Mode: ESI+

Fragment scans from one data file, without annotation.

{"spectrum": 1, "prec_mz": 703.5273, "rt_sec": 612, "m_z": [449.302,703.529], "relInt": [0.06,1.00]}

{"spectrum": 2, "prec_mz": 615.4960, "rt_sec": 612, "m_z": [615.494,615.583], "relInt": [1.00,0.08]}

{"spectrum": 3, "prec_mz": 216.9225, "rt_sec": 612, "m_z": [216.923], "relInt": [1.00]}

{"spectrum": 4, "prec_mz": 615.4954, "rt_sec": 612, "m_z": [615.494,615.583], "relInt": [1.00,0.07]}

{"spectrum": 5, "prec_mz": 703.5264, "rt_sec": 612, "m_z": [402.274,449.302,685.517,703.531], "relInt": [0.02,0.07,0.02,1.00]}

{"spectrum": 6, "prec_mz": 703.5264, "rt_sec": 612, "m_z": [449.302,703.529], "relInt": [0.06,1.00]}

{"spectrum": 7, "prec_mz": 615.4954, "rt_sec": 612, "m_z": [615.495], "relInt": [1.00]}

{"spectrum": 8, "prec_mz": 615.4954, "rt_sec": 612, "m_z": [615.493,615.583], "relInt": [1.00,0.09]}

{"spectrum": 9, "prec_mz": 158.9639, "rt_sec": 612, "m_z": [64.978,90.977], "relInt": [0.13,1.00]}

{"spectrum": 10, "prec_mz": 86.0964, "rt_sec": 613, "m_z": [86.096], "relInt": [1.00]}

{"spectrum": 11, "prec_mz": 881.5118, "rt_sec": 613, "m_z": [881.512], "relInt": [1.00]}

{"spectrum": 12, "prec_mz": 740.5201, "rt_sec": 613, "m_z": [740.520], "relInt": [1.00]}

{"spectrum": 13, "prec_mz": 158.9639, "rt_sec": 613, "m_z": [90.977,158.964], "relInt": [1.00,0.46]}

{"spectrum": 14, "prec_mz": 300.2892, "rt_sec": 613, "m_z": [300.289], "relInt": [1.00]}

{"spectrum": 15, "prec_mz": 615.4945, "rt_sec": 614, "m_z": [615.492], "relInt": [1.00]}

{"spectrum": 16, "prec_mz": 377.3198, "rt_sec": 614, "m_z": [377.320], "relInt": [1.00]}

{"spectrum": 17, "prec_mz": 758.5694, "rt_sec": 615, "m_z": [758.570], "relInt": [1.00]}

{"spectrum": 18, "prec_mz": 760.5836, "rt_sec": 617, "m_z": [760.584], "relInt": [1.00]}

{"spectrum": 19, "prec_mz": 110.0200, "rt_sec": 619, "m_z": [87.004], "relInt": [1.00]}

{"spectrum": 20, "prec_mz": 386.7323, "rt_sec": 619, "m_z": [109.023,110.020,111.020,112.018,113.017,113.964,138.995,139.988,141.959,141.983,154.990,156.991,163.991,169.977,172.956,181.014,182.985,184.986,186.981,205.017,207.018,223.988], "relInt": [0.07,1.00,0.43,0.17,0.02,0.07,0.05,0.14,0.03,0.06,0.25,0.03,0.05,0.03,0.03,0.03,0.24,0.06,0.02,0.10,0.04,0.03]}

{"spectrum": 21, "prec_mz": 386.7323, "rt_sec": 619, "m_z": [57.070,213.957,258.612], "relInt": [0.59,1.00,0.70]}

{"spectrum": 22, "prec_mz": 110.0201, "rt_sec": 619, "m_z": [87.004], "relInt": [1.00]}

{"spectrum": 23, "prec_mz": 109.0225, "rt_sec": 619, "m_z": [86.006,86.506], "relInt": [1.00,0.67]}

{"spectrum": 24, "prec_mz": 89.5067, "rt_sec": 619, "m_z": [72.937,87.004], "relInt": [0.41,1.00]}

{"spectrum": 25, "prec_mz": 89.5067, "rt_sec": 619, "m_z": [72.937,87.004], "relInt": [0.36,1.00]}

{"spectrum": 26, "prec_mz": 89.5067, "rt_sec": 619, "m_z": [72.937,87.004], "relInt": [0.42,1.00]}

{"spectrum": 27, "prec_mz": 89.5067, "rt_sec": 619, "m_z": [72.937,87.004], "relInt": [0.35,1.00]}

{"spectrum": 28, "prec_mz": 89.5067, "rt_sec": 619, "m_z": [72.937,87.004], "relInt": [0.40,1.00]}

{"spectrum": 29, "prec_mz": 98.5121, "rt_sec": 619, "m_z": [56.965,87.004], "relInt": [1.00,0.15]}

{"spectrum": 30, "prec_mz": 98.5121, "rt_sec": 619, "m_z": [56.965,57.935], "relInt": [1.00,0.16]}

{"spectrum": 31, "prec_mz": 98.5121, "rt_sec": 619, "m_z": [56.943,56.965,57.935], "relInt": [0.25,0.52,1.00]}

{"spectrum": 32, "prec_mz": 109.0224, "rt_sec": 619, "m_z": [86.006,86.506], "relInt": [1.00,0.82]}

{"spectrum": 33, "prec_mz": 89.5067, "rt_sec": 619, "m_z": [72.937,87.004], "relInt": [0.36,1.00]}

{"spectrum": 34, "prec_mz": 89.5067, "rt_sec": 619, "m_z": [87.004], "relInt": [1.00]}

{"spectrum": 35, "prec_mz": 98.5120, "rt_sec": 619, "m_z": [56.943,57.935], "relInt": [0.24,1.00]}

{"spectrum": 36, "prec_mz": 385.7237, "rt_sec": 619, "m_z": [109.022,110.020,111.020,112.018,113.017,138.995,141.958,163.990,169.977,182.985,184.985,186.981,205.017,207.017,223.988,385.724], "relInt": [0.06,1.00,0.45,0.18,0.02,0.06,0.04,0.06,0.03,0.26,0.06,0.02,0.11,0.04,0.03,0.02]}

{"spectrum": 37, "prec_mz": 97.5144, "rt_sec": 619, "m_z": [55.935,56.942,72.937,90.948], "relInt": [0.22,0.91,1.00,0.33]}

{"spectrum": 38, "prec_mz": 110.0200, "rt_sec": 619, "m_z": [87.004], "relInt": [1.00]}

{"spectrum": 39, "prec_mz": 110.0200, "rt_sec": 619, "m_z": [87.004], "relInt": [1.00]}

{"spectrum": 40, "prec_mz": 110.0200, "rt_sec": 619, "m_z": [87.004], "relInt": [1.00]}
